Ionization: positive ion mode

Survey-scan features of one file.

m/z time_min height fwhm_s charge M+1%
562.536 16.64 3.0e1 9 - -
112.019 16.64 2.2e1 6 - -
184.993 16.64 1.7e1 5 - -
279.165 16.65 5.9e1 4 - -
578.567 16.65 4.5e1 4 - -
590.578 16.65 3.4e1 12 - -
592.591 16.66 4.6e1 3 - -
146.983 16.66 3.8e1 8 - -
636.640 16.66 3.6e1 8 - -
646.626 16.66 3.3e1 8 - -
630.609 16.66 3.0e1 9 - -
429.253 16.66 3.0e1 5 - -
549.529 16.66 1.7e1 6 - -
503.441 16.66 1.1e1 5 - -
167.036 16.67 3.9e1 4 - -
610.629 16.67 3.2e1 3 - -
634.652 16.67 3.2e1 6 - -
510.514 16.67 2.3e1 6 - -
105.955 16.67 1.2e1 2 - -
339.364 16.67 1.1e1 8 - -
604.583 16.68 4.4e1 6 - -
690.701 16.68 2.2e1 3 - -
506.475 16.68 1.6e1 4 - -
622.629 16.68 4.4e1 6 - -
783.587 16.68 3.1e1 4 - -
574.532 16.68 2.6e1 4 - -
662.668 16.69 3.1e1 4 - -
512.524 16.69 2.6e1 2 - -
595.593 16.69 2.5e1 6 - -
673.652 16.69 1.4e1 5 - -
580.592 16.70 3.7e1 6 - -
579.578 16.70 2.1e1 3 - -
149.029 16.71 5.0e1 6 - -
618.601 16.71 3.5e1 5 - -
171.148 16.71 1.6e1 4 - -
526.435 16.71 1.2e1 7 - -
616.592 16.72 3.0e1 5 - -
614.550 16.72 2.6e1 4 - -
654.598 16.72 2.0e1 6 - -
651.672 16.72 1.9e1 8 - -
718.708 16.72 1.7e1 3 - -
532.499 16.72 1.6e1 3 - -
261.153 16.72 1.4e1 6 - -
129.990 16.72 1.2e1 8 - -
601.540 16.72 1.1e1 4 - -
494.485 16.72 1.1e1 4 - -
610.195 16.73 3.4e1 6 - -
273.171 16.73 3.4e1 4 - -
660.635 16.73 3.0e1 6 - -
539.548 16.73 2.5e1 4 - -
561.512 16.73 2.3e1 5 - -
103.957 16.73 2.3e1 6 - -
688.663 16.73 2.1e1 6 - -
573.509 16.73 1.5e1 5 - -
584.611 16.73 1.2e1 3 - -
399.330 16.73 1.1e1 3 - -
508.491 16.73 1.8e1 7 - -
143.961 16.73 1.2e1 8 - -
610.636 16.74 3.4e1 4 - -
559.504 16.74 2.2e1 6 - -
526.550 16.74 2.1e1 4 - -
856.206 16.74 1.6e1 4 - -
702.692 16.74 1.6e1 4 - -
592.582 16.75 4.3e1 6 - -
672.652 16.75 2.0e1 8 - -
170.103 16.75 1.7e1 3 - -
563.541 16.75 1.5e1 4 - -
855.215 16.76 2.7e1 4 - -
569.591 16.76 2.0e1 8 - -
698.663 16.76 1.8e1 6 - -
633.621 16.76 1.5e1 6 - -
102.080 16.77 2.4e1 4 - -
551.536 16.78 2.6e1 5 - -
623.641 16.78 2.6e1 16 - -
112.089 16.78 2.3e1 18 - -
591.572 16.78 1.6e1 4 - -
620.613 16.79 5.3e1 4 - -
648.652 16.79 3.8e1 8 - -
526.534 16.79 3.1e1 4 - -
105.956 16.79 1.0e1 8 - -
556.583 16.79 2.1e1 5 - -
675.648 16.79 1.7e1 3 - -
414.276 16.80 4.2e1 4 - -
406.336 16.80 3.4e1 6 - -
604.576 16.80 3.3e1 5 - -
494.477 16.80 1.4e1 7 - -
544.503 16.80 1.3e1 5 - -
636.647 16.81 4.1e1 10 - -
273.177 16.81 3.1e1 5 - -
542.123 16.81 2.8e1 5 - -
496.501 16.81 1.5e1 4 - -
540.553 16.82 2.5e1 9 - -
589.558 16.82 1.7e1 9 - -
521.488 16.82 1.4e1 4 - -
487.375 16.82 1.3e1 5 - -
259.156 16.82 1.3e1 6 - -
550.187 16.83 4.9e1 6 - -
182.193 16.83 3.4e1 22 - -
602.583 16.83 3.0e1 10 - -
512.519 16.83 1.6e1 5 - -
696.662 16.83 1.3e1 4 - -
620.622 16.84 4.0e1 3 - -
578.564 16.84 3.8e1 4 - -
590.566 16.84 3.5e1 6 - -
563.532 16.84 2.5e1 4 - -
564.197 16.84 1.7e1 3 - -
597.614 16.84 1.6e1 4 - -
646.636 16.85 3.8e1 7 - -
548.525 16.85 2.9e1 8 - -
621.615 16.85 2.9e1 6 - -
149.025 16.85 2.3e1 9 - -
217.106 16.85 2.0e1 8 - -
631.606 16.85 1.6e1 4 - -
487.385 16.85 1.5e1 4 - -
513.416 16.85 1.2e1 5 - -
604.593 16.86 3.5e1 4 - -
588.546 16.86 3.2e1 6 - -
550.532 16.86 2.9e1 6 - -
642.593 16.86 2.3e1 5 - -
679.688 16.86 1.2e1 5 - -
684.643 16.86 1.2e1 4 - -
136.027 16.87 2.7e1 3 - -
355.290 16.87 1.3e1 6 - -
538.555 16.88 2.6e1 5 - -
622.626 16.89 5.0e1 3 - -
664.669 16.89 3.4e1 5 - -
568.591 16.89 3.1e1 12 - -
644.622 16.89 2.9e1 9 - -
527.551 16.89 1.1e1 6 - -
608.612 16.90 4.4e1 9 - -
618.591 16.90 3.8e1 3 - -
636.648 16.90 3.8e1 5 - -
524.520 16.90 3.2e1 6 - -
652.662 16.90 2.9e1 4 - -
635.627 16.90 2.1e1 4 - -
534.508 16.90 2.3e1 8 - -
672.653 16.90 2.2e1 3 - -
443.347 16.90 1.7e1 6 - -
597.630 16.90 1.7e1 3 - -
105.960 16.90 1.1e1 4 - -
554.567 16.91 2.9e1 4 - -
658.644 16.91 2.5e1 7 - -
692.702 16.91 2.5e1 4 - -
666.693 16.91 2.2e1 10 - -
642.614 16.91 1.9e1 8 - -
215.128 16.91 1.9e1 5 - -
506.482 16.91 1.8e1 4 - -
566.561 16.92 4.6e1 3 - -
273.175 16.92 3.4e1 3 - -
577.557 16.92 2.3e1 4 - -
561.524 16.92 1.7e1 9 - -
478.444 16.92 1.1e1 6 - -
610.641 16.93 3.2e1 3 - -
542.570 16.93 1.4e1 3 - -
638.634 16.94 3.3e1 6 - -
548.513 16.94 2.8e1 11 - -
633.620 16.94 2.4e1 6 - -
606.605 16.95 4.6e1 8 - -
582.600 16.95 3.5e1 8 - -
618.612 16.95 3.1e1 5 - -
170.103 16.95 1.4e1 5 - -
653.682 16.95 1.4e1 4 - -
265.965 16.95 1.1e1 4 - -
578.580 16.95 3.6e1 8 - -
658.632 16.95 2.3e1 5 - -
510.498 16.95 1.6e1 5 - -
718.714 16.95 1.3e1 3 - -
699.655 16.95 1.3e1 3 - -
274.180 16.95 1.1e1 4 - -
704.710 16.96 1.7e1 3 - -
229.206 16.97 3.5e1 3 - -
211.174 16.98 3.8e1 2 - -
431.330 16.98 3.4e1 4 - -
173.138 16.98 2.2e1 5 - -
336.335 16.98 1.9e1 6 - -
545.473 16.98 1.7e1 5 - -
240.238 16.99 3.4e1 4 - -
422.311 16.99 1.6e1 2 - -
649.662 17.00 5.8e1 4 - -
376.323 17.00 5.6e1 5 - -
193.166 17.00 5.4e1 5 - -
679.692 17.00 4.7e1 3 - -
342.800 17.00 3.3e1 4 - -
282.286 17.00 3.0e1 4 - -
384.359 17.00 2.5e1 5 - -
661.656 17.00 1.4e1 5 - -
229.201 17.01 4.8e1 4 - -
175.151 17.01 4.4e1 4 - -
249.174 17.01 3.1e1 5 - -
285.187 17.01 1.8e1 3 - -
639.666 17.01 1.0e1 4 - -
221.180 17.01 2.8e1 5 - -
571.495 17.02 2.5e1 5 - -
631.606 17.02 1.8e1 3 - -
556.467 17.02 1.5e1 4 - -
149.032 17.03 1.1e1 5 - -
655.592 17.04 1.3e1 5 - -
622.629 17.05 5.0e1 3 - -
494.473 17.05 1.9e1 3 - -
539.535 17.05 1.8e1 5 - -
